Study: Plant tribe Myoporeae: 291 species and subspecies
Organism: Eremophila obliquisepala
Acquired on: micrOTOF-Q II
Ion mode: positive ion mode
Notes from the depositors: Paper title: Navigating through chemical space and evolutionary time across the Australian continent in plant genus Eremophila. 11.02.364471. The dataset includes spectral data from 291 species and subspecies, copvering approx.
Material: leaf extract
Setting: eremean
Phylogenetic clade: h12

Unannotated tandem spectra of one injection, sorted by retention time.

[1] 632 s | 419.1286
419.1340	100
405.1038	8
404.1111	22
403.0999	13
390.0888	5
389.0880	32
386.0950	5
385.1286	3
385.0980	3
375.1092	3
371.0860	6
358.0981	3
338.1061	3
329.0971	2
271.1986	3
252.8033	2
209.0791	3
187.0702	2
179.0482	2
165.0731	5
156.0871	3
150.0501	3

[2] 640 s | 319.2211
301.2141	37
273.2219	31
255.2098	32
199.1525	33
187.1489	100
175.1483	29
171.1174	32
159.1182	56
157.1027	30
147.1174	41
145.1012	70
143.0859	32
133.1018	42
131.0858	40
127.1120	76
119.0851	36
109.1014	34
107.0889	30
105.0685	51
95.0852	51
81.0702	32
71.0488	64

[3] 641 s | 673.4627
320.2298	7
319.2274	33
318.1966	4
303.2239	4
302.2210	20
301.2168	100
299.1945	5
291.2282	7
283.2013	9
274.2291	12
273.2208	62
271.2023	4
257.2233	4
256.2076	4
255.2088	19
245.2206	5
199.1478	4
193.1227	8
187.1453	5
179.1063	5
171.1135	4
127.1138	16

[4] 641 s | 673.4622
337.2309	6
320.2333	12
319.2308	33
303.2224	4
302.2215	25
301.2161	100
299.1972	4
291.2300	7
283.2053	4
274.2252	11
273.2211	62
257.2240	6
255.2092	26
245.2281	5
245.1577	7
217.1191	4
199.1440	4
193.1214	5
187.1439	7
179.1077	4
173.1354	4
127.1117	29

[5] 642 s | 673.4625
335.2258	5
319.2271	28
302.2242	22
301.2183	100
300.2007	5
291.2265	12
283.2071	12
275.2286	5
274.2251	18
273.2201	57
271.2338	6
256.2127	6
255.2095	23
245.1507	9
193.1536	6
193.1206	7
187.1447	5
179.1046	8
145.0995	7
128.1173	8
127.1142	23
99.0825	6

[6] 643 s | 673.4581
339.2253	6
337.2381	5
320.2281	10
319.2238	30
318.2173	6
317.2470	7
317.2165	6
302.2148	19
301.2147	100
300.2632	6
291.2296	13
275.2729	5
275.2211	6
274.2177	13
273.2225	50
256.2155	5
255.2083	15
245.1597	5
221.1623	6
219.1348	5
179.1069	10
127.1123	23

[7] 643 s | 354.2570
302.2255	15
301.2139	51
273.2216	44
255.2134	37
213.1574	14
199.1458	17
193.1203	16
187.1469	46
185.1362	15
179.1081	23
171.1138	32
159.1156	34
157.1025	15
147.1132	18
145.1007	30
143.0854	32
135.1193	18
133.1005	21
131.0867	19
127.1127	100
109.1019	22
95.0872	18

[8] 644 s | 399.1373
369.1343	9
363.1178	4
269.2029	4
256.2253	8
231.1012	5
203.0700	6
179.0350	10
173.0561	7
165.0516	30
161.0841	4
152.0787	8
151.0759	100
127.1207	5
98.0654	7
95.0487	5

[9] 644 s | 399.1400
370.1398	7
369.2793	4
369.1377	9
257.1972	3
231.0636	7
203.0697	4
181.0932	4
179.0329	12
165.0560	19
152.0752	8
151.0769	100
145.0713	4
137.0927	4

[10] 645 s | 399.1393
369.1371	8
257.1934	2
231.0671	7
219.0938	3
205.0982	3
203.0744	6
201.0537	3
189.0863	4
179.0331	10
173.0595	3
169.1235	2
165.0540	15
152.0776	8
151.0753	100
129.8234	3
105.0702	3

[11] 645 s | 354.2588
301.2120	57
274.2246	17
273.2200	59
255.2112	49
233.1547	16
201.1650	23
199.1503	37
193.1227	19
187.1483	48
179.1084	27
171.1180	30
159.1178	40
147.1183	18
145.1001	31
131.0859	18
127.1114	100
119.0852	22
109.1014	28
107.0856	19
105.0691	15
81.0681	15
71.0483	23

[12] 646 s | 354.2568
301.2149	64
283.2076	18
273.2197	47
255.2099	44
233.1554	16
213.1624	16
201.1639	15
199.1494	19
187.1478	58
185.1330	24
171.1191	33
159.1179	45
147.1171	29
145.1015	33
143.0878	21
133.1019	28
131.0833	21
127.1112	100
109.1017	23
95.0860	22
81.0690	21
71.0490	26

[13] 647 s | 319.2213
301.2164	27
273.2233	26
255.2066	33
199.1478	38
197.1299	26
187.1478	98
173.1331	29
171.1181	41
159.1177	84
147.1153	36
145.0987	67
133.1007	75
131.0860	38
127.1118	100
123.1177	27
109.1026	37
107.0860	37
105.0698	42
95.0854	36
93.0685	23
81.0697	43
71.0494	56

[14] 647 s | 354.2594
301.2186	69
273.2193	68
255.2102	63
201.1647	21
199.1458	29
187.1475	65
185.1305	30
179.1065	24
173.1303	22
171.1162	33
159.1146	45
157.0990	30
147.1181	26
145.1004	49
143.0855	28
133.1015	32
131.0856	30
127.1126	100
109.1020	30
107.0839	22
71.0485	41
69.0699	24

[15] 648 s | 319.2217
255.2094	23
199.1481	50
188.1573	22
187.1489	100
173.1281	45
171.1174	51
159.1163	82
157.0985	24
147.1149	41
145.1011	75
143.0837	30
133.0981	41
131.0840	49
127.1111	88
119.0843	29
109.0996	38
107.0858	33
105.0699	30
95.0869	32
93.0683	23
81.0699	30
71.0489	51

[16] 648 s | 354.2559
302.2221	19
301.2183	54
273.2227	53
255.2101	38
201.1667	23
199.1545	22
193.1264	16
187.1472	30
173.1345	22
171.1188	17
159.1170	35
147.1131	23
145.1010	29
143.0864	24
133.0998	20
131.0896	26
127.1124	100
119.0872	23
109.1034	29
95.0852	24
81.0713	24
71.0479	20

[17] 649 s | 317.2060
273.2202	36
271.2007	47
255.2088	46
215.1460	34
199.1474	54
197.1349	35
187.1502	61
173.1317	42
171.1180	48
159.1161	55
157.1010	40
147.1165	49
145.1002	99
133.1021	49
131.0861	100
127.1104	80
119.0868	52
109.1001	38
105.0712	45
95.0863	33
71.0499	38
69.0677	34

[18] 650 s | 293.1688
247.1686	29
229.1586	100
212.1514	19
211.1480	80
201.1644	51
187.1457	18
173.0951	23
169.1000	20
159.1174	52
155.0850	49
147.1176	29
145.1016	36
137.0988	17
133.1006	46
131.0871	73
119.0867	28
107.0873	36
105.0707	59
101.0591	29
95.0871	18
83.0485	22
81.0685	31

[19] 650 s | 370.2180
276.1681	4
275.1660	14
258.1560	4
257.1529	27
248.1718	8
247.1679	27
231.1735	4
230.1630	15
229.1588	100
213.1603	7
212.1512	5
211.1487	32
201.1616	4
187.1446	6
179.1143	5
171.1197	4
159.1158	5
155.0862	7
133.1008	5
131.0843	10
101.0619	11
81.0704	4

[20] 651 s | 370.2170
276.1665	5
275.1628	18
258.1555	4
257.1552	27
248.1709	7
247.1694	31
231.1684	3
230.1620	20
229.1589	100
213.1648	7
212.1507	5
211.1473	32
201.1667	5
201.1302	4
179.1081	5
159.1143	4
155.0860	7
133.1015	5
131.0852	13
105.0685	9
101.0604	10
81.0674	4

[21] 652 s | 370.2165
293.1783	3
276.1656	3
275.1629	18
258.1579	4
257.1532	23
248.1713	6
247.1685	31
239.1418	3
231.1731	3
230.1639	16
229.1593	100
213.1658	5
212.1520	5
211.1476	26
201.1655	6
179.1092	4
155.0852	5
133.1003	6
131.0865	13
105.0685	5
101.0602	14
83.0470	3

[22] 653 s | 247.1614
187.1469	28
174.1408	8
173.1308	13
172.1254	7
160.1204	8
159.1147	100
155.0852	11
145.1045	18
133.1032	13
131.0833	27
121.1022	10
120.0901	7
119.0867	25
117.0663	6
107.0852	24
105.0681	48
105.0429	8
95.0850	10
93.0747	8
91.0551	9
83.0499	15
81.0689	18

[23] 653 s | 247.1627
211.1612	6
187.1489	8
173.1309	9
160.1188	17
159.1158	100
155.0834	6
147.1172	7
146.1031	6
145.1013	23
133.1007	18
131.0834	22
123.0735	9
121.1034	6
119.0853	10
107.0870	9
105.0697	41
101.0630	6
95.0876	6
93.0692	10
91.0538	21
83.0472	8
81.0688	31

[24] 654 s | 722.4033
371.2205	9
370.3113	3
370.2263	31
311.2102	3
310.2025	17
295.1871	3
294.1792	15
293.1735	100
279.1601	2
276.1724	3
275.1660	25
257.1547	4
247.1696	13
229.1584	7
180.1130	2

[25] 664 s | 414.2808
302.2180	29
301.2181	89
283.2042	21
274.2213	15
273.2220	100
257.2212	18
256.2151	22
255.2100	62
245.2271	15
199.1475	19
187.1504	21
185.1338	15
173.1381	19
171.1199	14
159.1139	24
145.1066	16
143.0823	20
133.1008	27
127.1099	87
109.0993	16
95.0829	15
71.0483	22

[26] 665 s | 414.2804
302.2208	26
301.2167	100
291.2332	11
283.2057	15
274.2233	20
273.2220	65
256.2138	10
255.2086	39
245.2274	13
199.1503	17
193.1228	11
187.1485	21
179.1044	12
173.1306	10
159.1151	25
145.0993	19
143.0858	13
137.1322	11
131.0848	11
127.1122	60
95.0856	11
71.0491	11

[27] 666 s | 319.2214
301.2186	45
273.2210	30
255.2106	36
199.1458	46
187.1490	100
175.1467	33
171.1153	42
159.1168	87
157.1031	37
147.1187	61
145.1007	55
143.0842	31
133.1024	52
131.0836	53
127.1117	88
119.0868	30
109.1002	35
107.0859	54
105.0677	62
95.0859	38
81.0697	44
71.0484	65

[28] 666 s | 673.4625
337.2345	3
320.2317	5
319.2264	29
302.2188	23
301.2151	100
292.2321	3
291.2304	9
283.2076	8
274.2225	12
273.2216	50
257.2231	3
256.2202	4
255.2103	18
245.2278	4
233.1549	3
207.1375	3
193.1206	6
187.1458	2
173.1291	3
145.1033	4
128.1154	3
127.1112	21

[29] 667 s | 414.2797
319.2231	10
302.2198	20
301.2176	100
283.2035	13
274.2251	17
273.2199	80
256.2115	10
255.2110	42
245.1847	9
199.1504	12
193.1222	15
187.1492	18
179.1068	12
171.1164	13
159.1170	18
147.1170	11
145.1008	18
143.0854	10
127.1120	71
109.1015	10
95.0854	10
71.0489	10

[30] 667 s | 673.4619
320.2314	6
319.2266	31
303.2221	3
302.2194	20
301.2158	100
291.2323	10
283.2080	5
274.2232	11
273.2214	50
256.2118	4
255.2102	19
247.1698	3
245.2273	4
245.1525	3
233.1530	3
193.1239	5
187.1495	4
179.1086	3
159.1155	3
145.1007	3
127.1121	24
109.1013	3
